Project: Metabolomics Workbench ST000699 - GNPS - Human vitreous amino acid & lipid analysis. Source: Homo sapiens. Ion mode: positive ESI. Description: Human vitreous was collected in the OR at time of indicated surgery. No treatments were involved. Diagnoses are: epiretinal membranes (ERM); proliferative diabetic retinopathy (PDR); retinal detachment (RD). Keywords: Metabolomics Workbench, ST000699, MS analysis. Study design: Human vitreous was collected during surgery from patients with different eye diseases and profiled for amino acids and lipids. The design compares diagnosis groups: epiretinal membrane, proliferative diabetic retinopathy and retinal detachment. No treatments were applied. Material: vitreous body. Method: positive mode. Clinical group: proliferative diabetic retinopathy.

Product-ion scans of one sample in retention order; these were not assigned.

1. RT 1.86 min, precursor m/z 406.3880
# MZ,RelativeIntensity
88.113,1000
207.028,53
223.069,109
225.042,163
281.048,138
281.065,77
297.074,31
304.949,128
346.196,68
371.236,176
389.109,108
389.129,36
389.260,108
389.306,72
389.337,72
406.384,218

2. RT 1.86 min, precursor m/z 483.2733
# MZ,RelativeIntensity
119.088,510
131.085,108
132.093,58
197.072,213
221.133,480
223.148,91
224.152,204
225.069,121
230.932,61
235.149,571
236.150,920
237.161,223
238.167,276
281.106,231
313.136,143
314.136,152
331.147,370
332.147,422
363.174,77
397.200,81
466.223,1000
483.275,341

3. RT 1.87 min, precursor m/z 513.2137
# MZ,RelativeIntensity
184.073,52
185.078,22
186.079,26
250.985,32
457.150,1000
495.351,32
513.215,396

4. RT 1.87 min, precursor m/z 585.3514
# MZ,RelativeIntensity
59.063,264
113.095,65
171.151,99
437.194,48
473.264,144
585.351,1000

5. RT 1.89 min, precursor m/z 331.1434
# MZ,RelativeIntensity
91.057,68
92.057,46
119.088,40
131.083,49
149.023,66
150.025,60
193.113,68
205.100,150
208.120,27
219.120,46
220.125,1000
222.138,41
223.146,60
234.142,47
235.146,807
237.165,47
271.939,30
281.108,88
299.119,32
313.123,33
313.143,33
331.148,475

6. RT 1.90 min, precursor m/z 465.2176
# MZ,RelativeIntensity
119.087,105
131.085,63
145.101,41
167.066,93
193.106,47
195.110,37
197.072,88
207.119,41
209.131,72
220.123,493
222.137,48
223.149,93
225.070,114
234.146,41
235.147,1000
237.163,292
259.010,64
281.111,109
299.121,101
313.135,129
331.145,633
465.221,310

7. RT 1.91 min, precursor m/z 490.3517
# MZ,RelativeIntensity
57.072,33
58.088,67
59.063,341
119.090,127
297.978,101
327.252,474
328.255,739
329.257,714
371.236,224
490.348,1000

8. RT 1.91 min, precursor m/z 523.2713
# MZ,RelativeIntensity
59.063,349
104.105,29
184.073,61
229.006,31
252.950,33
467.187,105
492.335,79
523.268,1000

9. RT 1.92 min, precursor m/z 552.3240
# MZ,RelativeIntensity
59.065,120
88.113,1000
119.088,52
235.160,73
237.158,37
259.166,39
435.167,150
496.268,53
496.281,160
535.240,166
535.317,388

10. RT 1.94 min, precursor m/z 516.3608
# MZ,RelativeIntensity
57.072,42
104.107,28
113.099,27
127.112,67
155.143,29
327.252,617
333.296,25
355.284,1000
413.264,33
457.291,314
499.289,94
516.364,581

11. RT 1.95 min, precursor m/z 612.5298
# MZ,RelativeIntensity
104.108,149
104.116,39
473.260,125
493.214,85
494.270,57
498.743,28
510.358,1000
510.383,259
511.356,621
511.379,58
527.206,117
532.351,88
539.200,295
550.297,45
550.316,164
552.296,120
577.237,153
577.490,387
577.516,92
589.332,62
592.349,93
595.252,521

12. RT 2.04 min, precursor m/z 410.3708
# MZ,RelativeIntensity
57.076,17
59.063,542
88.117,14
149.022,186
150.026,62
275.153,12
281.165,13
307.197,66
374.301,15
375.249,153
375.261,396
393.233,104
393.254,86
393.289,41
393.306,194
410.372,1000
